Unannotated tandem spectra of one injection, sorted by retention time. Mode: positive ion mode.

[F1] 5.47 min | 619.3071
148.0070 (86) | 202.0837 (72) | 313.1574 (42) | 315.1673 (49) | 395.2530 (95) |
484.2468 (100) | 502.2592 (77) | 520.2589 (71) | 540.0060 (74) | 619.3068 (59)

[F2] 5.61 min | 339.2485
120.0843 (10) | 124.0785 (8) | 180.1031 (100) | 181.1076 (14) | 204.0350 (12) |
206.0500 (12) | 224.0604 (19) | 240.0532 (22) | 242.0706 (38) | 258.0649 (8)

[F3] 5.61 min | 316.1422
95.0915 (7) | 97.1057 (6) | 124.0758 (6) | 180.1028 (100) | 181.1078 (11) |
206.0501 (7) | 224.0611 (8) | 240.0542 (23) | 242.0692 (24) | 258.0639 (11)

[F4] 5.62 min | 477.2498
124.0779 (10) | 180.1034 (100) | 181.1067 (12) | 242.0663 (15) | 347.1247 (14) |
348.1251 (11) | 349.1426 (11) | 367.1512 (12) | 431.2446 (25) | 449.2530 (26)

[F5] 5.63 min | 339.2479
120.0848 (16) | 121.0923 (11) | 138.0923 (16) | 180.1029 (100) | 181.1075 (12) |
206.0497 (29) | 224.0582 (11) | 240.0534 (25) | 242.0700 (36) | 258.0648 (14)

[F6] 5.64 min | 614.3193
180.1028 (40) | 202.0845 (29) | 303.1686 (18) | 313.1519 (100) | 315.1666 (44) |
325.1505 (90) | 327.1629 (29) | 462.2666 (17) | 480.2723 (15) | 498.2901 (16)

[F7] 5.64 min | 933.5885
180.1081 (15) | 303.1731 (13) | 411.2067 (10) | 615.3149 (21) | 616.3177 (11) |
617.3289 (100) | 618.3287 (34) | 619.2938 (11) | 619.3433 (50) | 620.3375 (17)

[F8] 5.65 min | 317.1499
138.0949 (5) | 180.1031 (100) | 181.1047 (16) | 204.0358 (5) | 206.0496 (8) |
224.0581 (8) | 240.0534 (19) | 242.0686 (28) | 243.0726 (4) | 258.0634 (13)

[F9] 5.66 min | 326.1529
95.0919 (8) | 121.1036 (9) | 122.0675 (8) | 180.1026 (100) | 181.1040 (11) |
224.0586 (10) | 230.0224 (7) | 241.0503 (10) | 242.0726 (25) | 258.0545 (10)

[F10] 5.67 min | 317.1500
124.0800 (9) | 138.0946 (6) | 180.1023 (100) | 181.1080 (10) | 204.0308 (5) |
206.0494 (10) | 224.0581 (7) | 240.0544 (25) | 242.0697 (31) | 258.0630 (14)

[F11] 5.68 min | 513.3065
180.1020 (100) | 181.1071 (17) | 225.1102 (14) | 303.1697 (10) | 329.1190 (12) |
347.1287 (20) | 349.1531 (7) | 365.1433 (13) | 367.1487 (25) | 427.2402 (7)

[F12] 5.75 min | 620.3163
202.0844 (8) | 230.0438 (100) | 231.0475 (16) | 313.1498 (18) | 315.1714 (14) |
395.2576 (8) | 484.2504 (11) | 502.2518 (10) | 540.0052 (13) | 620.3174 (41)

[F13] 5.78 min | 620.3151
202.0841 (15) | 230.0423 (100) | 315.1677 (12) | 413.2660 (12) | 484.2507 (12) |
502.2613 (11) | 520.2659 (15) | 540.0044 (23) | 558.0159 (11) | 620.3178 (37)

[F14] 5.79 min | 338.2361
123.0848 (52) | 155.0748 (47) | 174.0993 (40) | 204.0358 (80) | 206.0592 (42) |
210.0464 (62) | 228.0475 (100) | 238.0349 (40) | 282.0245 (68) | 300.0431 (46)

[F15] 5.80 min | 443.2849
95.0890 (10) | 107.0879 (14) | 109.1064 (12) | 153.1002 (10) | 181.0979 (20) |
235.1006 (10) | 353.2048 (13) | 371.2124 (19) | 413.2390 (10) | 443.2863 (100)

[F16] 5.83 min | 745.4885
337.2337 (9) | 351.1851 (13) | 353.1563 (16) | 353.2028 (96) | 354.1990 (16) |
357.2792 (14) | 369.1996 (14) | 371.2097 (100) | 372.2170 (17) | 373.2250 (9)

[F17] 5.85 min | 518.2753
395.2219 (11) | 413.2356 (65) | 414.2419 (19) | 431.2458 (91) | 432.2503 (32) |
449.2569 (100) | 450.2511 (16) | 465.2476 (11) | 467.2640 (51) | 468.2662 (19)

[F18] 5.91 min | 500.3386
121.1056 (9) | 165.0926 (7) | 175.1505 (7) | 189.1300 (7) | 227.1725 (9) |
262.1130 (7) | 481.2718 (7) | 497.3154 (10) | 498.3094 (6) | 500.3373 (100)

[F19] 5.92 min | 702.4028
161.0576 (5) | 180.1091 (5) | 229.1569 (9) | 287.1780 (7) | 333.1783 (100) |
334.1804 (19) | 361.1702 (5) | 446.2658 (7) | 474.2485 (11) | 587.3364 (9)

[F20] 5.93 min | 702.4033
288.1689 (8) | 289.1509 (10) | 315.1692 (7) | 333.1800 (100) | 334.1881 (30) |
361.1723 (9) | 456.2366 (8) | 474.2526 (24) | 475.2659 (8) | 644.0120 (8)

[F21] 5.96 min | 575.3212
124.1144 (9) | 158.0972 (17) | 271.1793 (100) | 272.1827 (24) | 299.1709 (50) |
300.1792 (13) | 319.1800 (27) | 320.1819 (6) | 347.1747 (7) | 412.2569 (8)

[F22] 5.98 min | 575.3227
124.1145 (6) | 158.0983 (7) | 206.1023 (13) | 229.1547 (10) | 271.1807 (100) |
272.1838 (18) | 299.1752 (53) | 300.1751 (16) | 319.1834 (19) | 412.2580 (7)

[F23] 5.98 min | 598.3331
162.0571 (100) | 163.0600 (8) | 180.1033 (11) | 190.0508 (68) | 191.0534 (8) |
208.0609 (97) | 209.0639 (14) | 337.2532 (5) | 355.2622 (38) | 356.2647 (15)

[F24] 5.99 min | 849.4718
287.1779 (10) | 315.1638 (6) | 413.2159 (6) | 437.1908 (100) | 438.1872 (19) |
480.2496 (28) | 483.3080 (14) | 621.3282 (7) | 734.4152 (6) | 807.9930 (9)

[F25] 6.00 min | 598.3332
162.0562 (100) | 163.0605 (9) | 180.1022 (5) | 190.0510 (53) | 191.0535 (7) |
208.0614 (75) | 209.0659 (6) | 337.2489 (4) | 355.2617 (33) | 356.2633 (10)

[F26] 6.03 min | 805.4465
194.0662 (4) | 355.2617 (5) | 391.2484 (8) | 393.2558 (10) | 409.1813 (5) |
413.2668 (14) | 437.1901 (100) | 438.1942 (24) | 439.1587 (4) | 621.3107 (4)

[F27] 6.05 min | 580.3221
128.0550 (4) | 146.0632 (100) | 147.0642 (4) | 162.0576 (22) | 174.0566 (38) |
190.0489 (16) | 192.0669 (56) | 208.0618 (22) | 355.2588 (25) | 356.2635 (6)

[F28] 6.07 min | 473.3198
107.0879 (9) | 121.1073 (8) | 153.1453 (7) | 162.0593 (14) | 181.0985 (8) |
229.0723 (8) | 282.0275 (12) | 283.0362 (8) | 471.3353 (8) | 473.3224 (100)

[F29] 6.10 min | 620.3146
208.0655 (8) | 230.0428 (100) | 231.0393 (9) | 413.2614 (37) | 414.2732 (8) |
475.9933 (11) | 477.9881 (11) | 540.0009 (28) | 558.0093 (13) | 620.3193 (40)

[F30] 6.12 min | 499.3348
97.0999 (7) | 195.0029 (7) | 195.0374 (5) | 205.1603 (6) | 211.1518 (5) |
399.2525 (9) | 480.3365 (6) | 482.3268 (8) | 497.3225 (19) | 499.3405 (100)

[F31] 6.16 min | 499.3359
126.0237 (4) | 187.1511 (6) | 235.1275 (5) | 431.2444 (8) | 463.3012 (5) |
464.2784 (5) | 479.3064 (13) | 497.3064 (24) | 497.3563 (26) | 499.3366 (100)

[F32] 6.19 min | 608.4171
339.2668 (4) | 357.2760 (100) | 358.2797 (28) | 359.2811 (4) | 412.7747 (3) |
431.2449 (2) | 449.2539 (7) | 467.2657 (7) | 468.2651 (3) | 608.4181 (5)

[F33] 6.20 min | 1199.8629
415.2797 (76) | 416.2832 (20) | 433.2904 (11) | 434.2943 (3) | 608.4184 (5) |
608.9220 (4) | 786.5941 (3) | 807.5732 (100) | 808.5768 (62) | 809.5790 (16)

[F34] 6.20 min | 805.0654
357.2764 (23) | 358.2800 (6) | 375.2867 (7) | 410.3233 (14) | 415.2787 (100) |
416.2820 (18) | 433.2896 (16) | 608.4188 (30) | 608.9206 (25) | 609.4207 (11)

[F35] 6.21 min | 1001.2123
357.2779 (7) | 608.4208 (100) | 608.9221 (75) | 609.4239 (32) | 609.9250 (11) |
610.9242 (5) | 785.5986 (5) | 804.5666 (13) | 805.0687 (17) | 805.5677 (9)

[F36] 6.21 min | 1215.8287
431.2550 (14) | 432.2585 (3) | 823.5399 (100) | 824.5434 (55) | 825.5428 (11) |
829.5634 (2) | 1215.8370 (2)

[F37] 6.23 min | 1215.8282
357.2726 (4) | 415.2856 (4) | 430.2526 (6) | 431.2549 (13) | 821.5299 (7) |
823.5394 (100) | 824.4420 (4) | 824.5365 (46) | 825.5522 (15) | 826.5476 (3)

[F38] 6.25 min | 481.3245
109.1032 (9) | 119.0915 (10) | 121.1034 (7) | 306.2795 (12) | 432.2480 (8) |
435.2422 (12) | 437.2615 (58) | 449.2469 (8) | 468.2632 (8) | 481.3249 (100)

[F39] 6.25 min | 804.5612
357.2771 (17) | 358.2786 (6) | 375.2892 (6) | 408.3085 (9) | 410.3237 (10) |
413.2644 (90) | 414.2679 (19) | 415.2802 (100) | 416.2848 (13) | 433.2919 (17)

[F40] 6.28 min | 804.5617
357.2775 (16) | 358.2802 (6) | 375.2891 (3) | 410.3248 (11) | 411.3282 (5) |
413.2657 (33) | 414.2678 (8) | 415.2802 (100) | 416.2849 (20) | 433.2924 (18)

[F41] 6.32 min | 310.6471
147.1194 (13) | 186.0239 (14) | 199.1495 (11) | 222.0409 (11) | 230.0145 (22) |
238.0402 (43) | 239.1777 (9) | 240.0544 (42) | 248.0227 (20) | 266.0331 (100)

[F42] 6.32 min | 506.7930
146.0634 (13) | 191.1085 (13) | 192.0686 (16) | 193.0713 (12) | 266.0320 (47) |
267.0380 (12) | 355.2605 (100) | 357.2789 (84) | 415.2751 (20) | 416.2710 (13)

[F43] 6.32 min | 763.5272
192.0678 (2) | 391.1579 (2) | 391.2447 (45) | 392.2471 (10) | 393.2596 (100) |
394.2639 (25) | 395.2653 (4)

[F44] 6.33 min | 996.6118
192.0669 (19) | 193.0688 (5) | 356.2800 (3) | 441.2652 (2) | 582.3578 (4) |
583.3375 (6) | 604.3229 (100) | 605.3260 (39) | 606.3290 (9) | 620.2837 (4)

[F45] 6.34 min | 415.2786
119.0865 (13) | 135.1189 (13) | 147.1197 (10) | 149.1407 (12) | 173.1300 (12) |
201.1656 (14) | 211.1490 (10) | 357.2713 (20) | 413.2640 (13) | 415.2766 (100)

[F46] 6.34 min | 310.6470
145.1045 (15) | 147.1205 (9) | 186.0263 (11) | 230.0146 (16) | 238.0404 (22) |
240.0547 (31) | 248.0238 (20) | 266.0334 (100) | 267.0356 (16) | 284.0444 (20)

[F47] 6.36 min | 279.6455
86.1019 (14) | 104.1115 (42) | 112.9940 (18) | 125.0032 (24) | 149.0155 (15) |
184.0748 (100) | 190.9627 (20) | 198.9690 (11) | 216.9784 (42) | 228.9787 (20)

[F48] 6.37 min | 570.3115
104.1104 (23) | 184.0756 (76) | 258.1093 (5) | 447.2453 (5) | 465.2480 (9) |
467.2603 (4) | 502.3297 (13) | 520.3384 (100) | 521.3372 (28) | 523.3049 (5)

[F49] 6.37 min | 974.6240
104.1108 (12) | 192.0668 (100) | 193.0702 (14) | 355.2663 (12) | 520.3370 (18) |
542.3245 (69) | 543.3210 (18) | 564.3286 (7) | 604.3159 (10) | 605.3272 (8)

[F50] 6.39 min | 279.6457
86.1017 (10) | 104.1114 (39) | 112.9952 (11) | 125.0043 (18) | 149.0151 (18) |
184.0742 (100) | 185.0755 (13) | 190.9643 (18) | 216.9786 (33) | 228.9778 (19)

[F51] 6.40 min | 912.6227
104.1106 (15) | 184.0748 (14) | 483.2477 (7) | 520.3365 (100) | 521.3433 (30) |
522.3453 (8) | 523.3434 (3) | 542.3178 (20) | 543.3299 (12) | 544.3243 (4)

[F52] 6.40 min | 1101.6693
104.1103 (14) | 223.1791 (5) | 391.2562 (6) | 483.2527 (5) | 520.3354 (100) |
521.3433 (26) | 522.3303 (5) | 542.3173 (12) | 543.3277 (8) | 987.7597 (5)

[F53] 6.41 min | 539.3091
104.1105 (64) | 146.9837 (12) | 166.0941 (4) | 184.0725 (4) | 293.2130 (4) |
473.2252 (4) | 483.2486 (100) | 484.2412 (9) | 537.3022 (7) | 537.4463 (4)

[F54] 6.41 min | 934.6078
104.0764 (5) | 104.1102 (17) | 105.1165 (5) | 117.0946 (6) | 481.3464 (6) |
483.2343 (8) | 496.2508 (6) | 520.3477 (6) | 542.3181 (100) | 543.3256 (34)

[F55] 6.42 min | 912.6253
104.1126 (5) | 184.0749 (13) | 415.2812 (10) | 483.2437 (9) | 520.3366 (100) |
521.3405 (39) | 522.2742 (5) | 522.3300 (6) | 542.3176 (12) | 543.3192 (8)

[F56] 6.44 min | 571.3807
104.1111 (11) | 168.1804 (22) | 184.0743 (14) | 202.1609 (36) | 313.2719 (24) |
315.2424 (100) | 316.2384 (9) | 343.2330 (18) | 431.2420 (10) | 449.2559 (10)

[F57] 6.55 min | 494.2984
93.0740 (6) | 104.1075 (11) | 130.0676 (9) | 135.0059 (5) | 184.0743 (100) |
188.1440 (22) | 189.1446 (8) | 222.1281 (22) | 223.1293 (6) | 335.2110 (5)

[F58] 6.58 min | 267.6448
104.1103 (35) | 125.0003 (8) | 149.0141 (10) | 172.9545 (11) | 184.0745 (100) |
190.9617 (24) | 198.9681 (17) | 216.9792 (28) | 228.9757 (9) | 240.1024 (9)

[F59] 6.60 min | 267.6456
104.1104 (43) | 125.0052 (14) | 149.0101 (16) | 154.9454 (11) | 162.9471 (10) |
184.0746 (100) | 190.9630 (20) | 198.9644 (19) | 216.9776 (40) | 228.9804 (16)

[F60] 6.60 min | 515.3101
104.1110 (50) | 146.9823 (6) | 240.0983 (3) | 313.2747 (12) | 459.2470 (100) |
460.2492 (7) | 485.7770 (2) | 496.3452 (2) | 513.3015 (5) | 513.3535 (4)

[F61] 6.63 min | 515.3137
104.1108 (63) | 125.0357 (6) | 313.2743 (8) | 361.2354 (7) | 431.2451 (8) |
449.2504 (9) | 459.2463 (100) | 477.2587 (6) | 513.3110 (13) | 513.3504 (18)

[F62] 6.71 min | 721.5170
135.1201 (4) | 277.2139 (4) | 349.2311 (6) | 351.2495 (90) | 352.2519 (22) |
353.2572 (7) | 393.2613 (100) | 394.2633 (24) | 395.2693 (4) | 719.4467 (3)

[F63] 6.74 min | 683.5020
104.1106 (6) | 141.1298 (2) | 170.0964 (2) | 173.1127 (2) | 283.1265 (2) |
351.2494 (4) | 352.2471 (2) | 353.2550 (3) | 544.3336 (3) | 683.5060 (100)

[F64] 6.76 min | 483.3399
104.1105 (11) | 125.0024 (28) | 181.0285 (15) | 184.0750 (34) | 240.0984 (8) |
313.2744 (6) | 333.2371 (6) | 480.3407 (10) | 481.3302 (7) | 483.3411 (100)

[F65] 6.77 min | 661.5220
109.1035 (5) | 135.1191 (5) | 165.1293 (5) | 177.1648 (5) | 191.1449 (6) |
243.2097 (7) | 261.2213 (19) | 279.2304 (100) | 280.2361 (21) | 297.2405 (21)

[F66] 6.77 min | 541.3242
86.1026 (6) | 104.1099 (62) | 142.9380 (8) | 339.2886 (7) | 483.2425 (6) |
484.2487 (5) | 485.2064 (5) | 485.2626 (100) | 511.2704 (6) | 539.3165 (45)

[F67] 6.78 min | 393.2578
91.0595 (7) | 121.1029 (9) | 149.0200 (8) | 158.1602 (8) | 159.1034 (8) |
203.0574 (9) | 333.1443 (7) | 335.1850 (16) | 353.1953 (8) | 393.2625 (100)

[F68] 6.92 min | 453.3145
115.0393 (15) | 123.0482 (6) | 137.0613 (7) | 145.1092 (5) | 176.1488 (8) |
177.0773 (6) | 333.1862 (5) | 337.2052 (8) | 396.2197 (5) | 453.3150 (100)

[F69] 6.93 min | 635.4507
131.0457 (5) | 165.0971 (5) | 184.0656 (4) | 335.1887 (7) | 337.2039 (62) |
338.2043 (16) | 339.1964 (6) | 340.1978 (4) | 355.2135 (100) | 356.2151 (21)

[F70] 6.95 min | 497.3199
104.1092 (5) | 137.0626 (6) | 147.0783 (4) | 151.0802 (6) | 155.1394 (4) |
159.1168 (5) | 184.0746 (38) | 229.1184 (5) | 495.2967 (7) | 497.3209 (100)

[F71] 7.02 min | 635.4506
120.0893 (5) | 261.1011 (21) | 262.1140 (5) | 337.2031 (30) | 355.2159 (100) |
356.2151 (26) | 357.2221 (5) | 373.2322 (13) | 520.2545 (6) | 635.4516 (7)

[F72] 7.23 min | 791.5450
319.2164 (8) | 359.2860 (13) | 360.2947 (7) | 415.2169 (6) | 415.2638 (11) |
433.2544 (14) | 434.2580 (16) | 451.2669 (100) | 452.2729 (17) | 791.5510 (23)

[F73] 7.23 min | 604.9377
195.1395 (9) | 263.2010 (11) | 341.2747 (9) | 357.2736 (22) | 359.2925 (100) |
360.2937 (19) | 415.2526 (19) | 433.2580 (27) | 434.2638 (13) | 603.4244 (11)

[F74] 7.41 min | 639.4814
321.2125 (6) | 339.2179 (57) | 340.2172 (8) | 341.2009 (8) | 346.2675 (7) |
357.2296 (100) | 358.2336 (26) | 375.2394 (67) | 376.2372 (12) | 377.2549 (6)

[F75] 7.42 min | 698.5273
204.0871 (3) | 323.2478 (4) | 345.2329 (16) | 346.2677 (100) | 347.2175 (6) |
347.2723 (32) | 349.2309 (3) | 357.2283 (4) | 375.2457 (25) | 376.2493 (3)

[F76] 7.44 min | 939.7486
345.2350 (4) | 357.2299 (12) | 358.2323 (3) | 375.2411 (9) | 376.2512 (4) |
526.2479 (3) | 639.4859 (100) | 640.4908 (36) | 641.4722 (6) | 642.4719 (3)

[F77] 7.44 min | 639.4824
339.2182 (49) | 340.2249 (14) | 341.2001 (6) | 357.2296 (100) | 358.2341 (21) |
375.2413 (52) | 376.2387 (12) | 377.2440 (5) | 637.4646 (5) | 639.4807 (22)

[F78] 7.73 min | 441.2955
165.0975 (8) | 218.1994 (5) | 223.0966 (6) | 279.1259 (6) | 319.1914 (24) |
337.1572 (6) | 337.2015 (100) | 338.2118 (14) | 339.2103 (5) | 355.2151 (16)

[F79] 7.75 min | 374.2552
95.0901 (47) | 109.1055 (46) | 121.1049 (26) | 131.0041 (29) | 133.1037 (25) |
149.0141 (52) | 167.0265 (38) | 245.2281 (60) | 263.2374 (71) | 337.2043 (100)

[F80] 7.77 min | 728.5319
374.2565 (13) | 374.7584 (6) | 375.2582 (2) | 377.2639 (100) | 378.2683 (13)

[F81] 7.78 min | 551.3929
149.0119 (24) | 197.1194 (19) | 206.1232 (18) | 243.1437 (26) | 263.2393 (24) |
337.2051 (66) | 355.2133 (15) | 374.2584 (100) | 374.7567 (55) | 393.2217 (24)

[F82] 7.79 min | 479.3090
107.0894 (3) | 123.0498 (3) | 167.0245 (3) | 234.0500 (3) | 327.1936 (11) |
328.1949 (5) | 357.2766 (12) | 395.2534 (23) | 461.3017 (4) | 479.3117 (100)

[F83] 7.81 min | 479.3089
119.0878 (7) | 136.1254 (9) | 164.1298 (5) | 187.0360 (11) | 189.1615 (8) |
208.0553 (5) | 327.1926 (26) | 395.2607 (9) | 461.3087 (5) | 479.3116 (100)

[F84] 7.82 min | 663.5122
309.2373 (25) | 310.2450 (4) | 336.1734 (2) | 377.2634 (100) | 378.2682 (20) |
379.2717 (5) | 622.0292 (2)

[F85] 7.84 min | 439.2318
111.0837 (4) | 149.0985 (4) | 177.0935 (4) | 205.1289 (4) | 319.1953 (36) |
320.2007 (8) | 337.2028 (100) | 338.2089 (24) | 355.2138 (14) | 356.2206 (8)

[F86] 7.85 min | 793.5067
319.1940 (18) | 337.2049 (100) | 338.2076 (18) | 355.2149 (17) | 377.2572 (5) |
393.2294 (95) | 394.2326 (20) | 395.2379 (6) | 439.2340 (35) | 440.2347 (18)

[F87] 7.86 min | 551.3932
109.1016 (10) | 197.1213 (21) | 206.1266 (9) | 263.2379 (11) | 337.2046 (49) |
337.2708 (18) | 338.2058 (8) | 374.2578 (100) | 374.7592 (24) | 393.2284 (11)

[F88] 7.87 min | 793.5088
177.1168 (6) | 319.1846 (9) | 337.2031 (95) | 338.2088 (21) | 355.2176 (11) |
377.2628 (11) | 393.2294 (100) | 394.2331 (25) | 439.2363 (34) | 440.2426 (6)

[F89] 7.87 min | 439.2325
91.0576 (2) | 93.0733 (3) | 165.0932 (2) | 166.0885 (2) | 319.1927 (20) |
320.1950 (5) | 337.2034 (100) | 338.2029 (13) | 355.2127 (12) | 356.2175 (2)

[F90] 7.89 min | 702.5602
101.0635 (2) | 133.0911 (2) | 347.1953 (8) | 348.1975 (2) | 348.2856 (100) |
349.2875 (18) | 350.2879 (4) | 377.2650 (35) | 378.2689 (7)

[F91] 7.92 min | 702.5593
133.0895 (10) | 174.1111 (7) | 249.1725 (10) | 289.1956 (9) | 295.1165 (9) |
323.1983 (13) | 347.1982 (10) | 348.2862 (100) | 377.2653 (43) | 393.2873 (7)

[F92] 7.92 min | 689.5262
147.1051 (2) | 323.1964 (3) | 335.1719 (3) | 335.2514 (26) | 336.2565 (5) |
377.2638 (100) | 378.2668 (20) | 379.2661 (4)

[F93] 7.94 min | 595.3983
317.1261 (6) | 317.1767 (66) | 318.1826 (11) | 319.1838 (2) | 335.1301 (3) |
335.1879 (100) | 336.1878 (13) | 337.1801 (2) | 353.2005 (3) | 358.1996 (2)

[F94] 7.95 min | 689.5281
133.0889 (10) | 317.1793 (10) | 323.1937 (15) | 332.2164 (7) | 335.1768 (21) |
335.2526 (20) | 336.1666 (9) | 377.2227 (12) | 377.2653 (100) | 378.2672 (33)

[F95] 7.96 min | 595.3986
145.0850 (4) | 227.1509 (4) | 317.1768 (92) | 318.1818 (31) | 319.0814 (4) |
335.1860 (100) | 336.1953 (20) | 337.1965 (4) | 337.2682 (5) | 358.2029 (9)

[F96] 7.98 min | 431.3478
105.0728 (3) | 119.0054 (2) | 120.0930 (2) | 123.0833 (14) | 151.0767 (100) |
152.0804 (13) | 153.0797 (2) | 183.0795 (2) | 260.9547 (2) | 337.2022 (2)

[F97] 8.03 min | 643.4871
195.0579 (3) | 231.7658 (3) | 279.2289 (2) | 329.1667 (3) | 331.2232 (100) |
332.2253 (19) | 333.1806 (3) | 333.2367 (4) | 333.2804 (3) | 335.2531 (47)

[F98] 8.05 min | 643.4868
81.0758 (5) | 89.0653 (6) | 103.0780 (4) | 209.0740 (4) | 295.1570 (4) |
331.2235 (100) | 332.2242 (17) | 333.2377 (14) | 335.1904 (6) | 335.2533 (55)

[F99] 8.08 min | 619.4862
307.2247 (100) | 308.2232 (16) | 311.2215 (21) | 331.2246 (33) | 332.2346 (14) |
335.2528 (46) | 393.9678 (16) | 415.9644 (16) | 477.9878 (11) | 558.0086 (13)

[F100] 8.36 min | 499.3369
140.0711 (3) | 155.0121 (7) | 177.0849 (5) | 207.1026 (3) | 228.1260 (3) |
413.9771 (3) | 439.2614 (4) | 479.3518 (4) | 481.3174 (7) | 499.3354 (100)

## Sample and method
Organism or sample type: Mus musculus
MS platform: maXis 4G
This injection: treatment: taurocholic acid gavage; time: time point 1; extract: methanol-water (7:3); material: feces
Study: Bile acids gavage experiment
